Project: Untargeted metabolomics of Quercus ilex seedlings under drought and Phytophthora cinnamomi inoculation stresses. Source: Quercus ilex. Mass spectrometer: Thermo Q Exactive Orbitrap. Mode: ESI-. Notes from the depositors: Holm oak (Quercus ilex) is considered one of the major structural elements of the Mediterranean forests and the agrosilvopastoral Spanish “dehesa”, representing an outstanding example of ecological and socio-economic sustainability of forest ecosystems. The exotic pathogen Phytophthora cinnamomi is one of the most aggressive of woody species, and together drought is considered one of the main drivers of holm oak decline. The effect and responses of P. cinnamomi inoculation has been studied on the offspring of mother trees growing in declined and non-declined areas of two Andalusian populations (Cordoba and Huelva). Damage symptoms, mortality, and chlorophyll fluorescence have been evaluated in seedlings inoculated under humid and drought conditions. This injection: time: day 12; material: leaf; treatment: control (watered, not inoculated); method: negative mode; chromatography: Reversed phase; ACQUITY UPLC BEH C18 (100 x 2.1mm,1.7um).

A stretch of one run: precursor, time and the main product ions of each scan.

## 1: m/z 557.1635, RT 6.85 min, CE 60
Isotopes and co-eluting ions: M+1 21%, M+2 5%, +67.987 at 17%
#m/z I(rel)
78.959 100
96.970 65

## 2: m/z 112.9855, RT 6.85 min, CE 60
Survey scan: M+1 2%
#m/z I(rel)
68.996 100
112.986 2

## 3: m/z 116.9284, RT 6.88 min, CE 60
#m/z I(rel)
99.926 89
116.929 100

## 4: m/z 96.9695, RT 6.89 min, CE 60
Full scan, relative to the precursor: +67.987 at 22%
#m/z I(rel)
78.959 100
96.970 9

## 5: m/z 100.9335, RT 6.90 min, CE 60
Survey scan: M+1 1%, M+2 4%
#m/z I(rel)
59.014 1
73.029 1
83.931 18
100.934 100

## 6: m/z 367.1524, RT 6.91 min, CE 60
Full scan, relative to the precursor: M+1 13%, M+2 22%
#m/z I(rel)
53.985 53
122.848 74
220.794 78
320.863 100

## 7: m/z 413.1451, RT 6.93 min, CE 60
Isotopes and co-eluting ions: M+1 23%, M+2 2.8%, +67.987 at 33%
#m/z I(rel)
71.038 32
82.891 37
96.960 67
121.030 100

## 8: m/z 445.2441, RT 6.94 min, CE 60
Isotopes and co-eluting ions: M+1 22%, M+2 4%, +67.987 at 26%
#m/z I(rel)
59.014 2
68.996 100
71.014 5
112.986 53

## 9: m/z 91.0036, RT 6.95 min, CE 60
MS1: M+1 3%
#m/z I(rel)
53.267 82
66.440 100
67.401 95

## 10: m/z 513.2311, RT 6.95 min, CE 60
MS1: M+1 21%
#m/z I(rel)
68.996 100
112.986 44

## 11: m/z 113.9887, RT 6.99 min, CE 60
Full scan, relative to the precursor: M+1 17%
#m/z I(rel)
68.996 100
69.999 97
113.989 5

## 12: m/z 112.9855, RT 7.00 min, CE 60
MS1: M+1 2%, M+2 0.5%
#m/z I(rel)
68.996 100
112.986 3

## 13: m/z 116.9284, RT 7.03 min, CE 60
#m/z I(rel)
99.926 88
116.929 100

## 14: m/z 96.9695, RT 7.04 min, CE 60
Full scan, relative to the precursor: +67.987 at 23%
#m/z I(rel)
78.959 100
96.970 9

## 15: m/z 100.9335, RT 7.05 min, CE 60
#m/z I(rel)
59.014 1
73.029 1
83.931 16
100.934 100

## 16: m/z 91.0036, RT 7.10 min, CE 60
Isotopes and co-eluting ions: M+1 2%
#m/z I(rel)
64.376 78
64.722 78
67.190 71
79.494 100

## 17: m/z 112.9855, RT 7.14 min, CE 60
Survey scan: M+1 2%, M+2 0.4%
#m/z I(rel)
68.996 100
112.986 3

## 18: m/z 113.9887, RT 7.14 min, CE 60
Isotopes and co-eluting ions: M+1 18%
#m/z I(rel)
68.996 100
69.999 97
113.989 5

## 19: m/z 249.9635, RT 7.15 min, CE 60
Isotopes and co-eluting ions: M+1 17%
#m/z I(rel)
58.992 8
60.987 34
68.996 100
69.999 37
112.986 48
113.989 44
154.974 23
155.977 25

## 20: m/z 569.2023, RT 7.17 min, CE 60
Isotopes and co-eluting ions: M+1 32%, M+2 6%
#m/z I(rel)
59.014 4
68.996 4
143.050 17
159.082 3
182.074 4
183.082 5
185.061 18
227.072 100
361.296 3
523.349 3

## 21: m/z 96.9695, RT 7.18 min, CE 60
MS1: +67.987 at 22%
#m/z I(rel)
78.959 100
96.970 9

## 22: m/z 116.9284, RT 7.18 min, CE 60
#m/z I(rel)
99.926 95
116.929 100

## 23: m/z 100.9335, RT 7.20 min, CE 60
#m/z I(rel)
59.014 1
73.029 2
83.931 17
98.932 1
100.934 100

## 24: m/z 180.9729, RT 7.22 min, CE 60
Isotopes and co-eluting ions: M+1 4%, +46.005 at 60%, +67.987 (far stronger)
#m/z I(rel)
59.014 3
68.996 100
78.959 2
86.986 19
112.986 40

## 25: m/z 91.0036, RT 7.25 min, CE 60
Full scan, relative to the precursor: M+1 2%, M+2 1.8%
#m/z I(rel)
62.371 100
65.203 100
76.386 100

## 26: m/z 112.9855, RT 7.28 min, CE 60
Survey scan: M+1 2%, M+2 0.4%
#m/z I(rel)
68.996 100
112.986 3

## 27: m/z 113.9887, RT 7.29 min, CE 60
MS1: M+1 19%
#m/z I(rel)
68.996 100
69.999 93
113.989 5

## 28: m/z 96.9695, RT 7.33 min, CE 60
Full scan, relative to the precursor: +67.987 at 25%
#m/z I(rel)
78.959 100
96.970 9

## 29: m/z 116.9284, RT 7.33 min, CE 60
#m/z I(rel)
99.926 93
116.929 100

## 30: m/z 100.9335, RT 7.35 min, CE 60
#m/z I(rel)
59.014 1
73.029 1
83.931 17
98.932 1
100.934 100
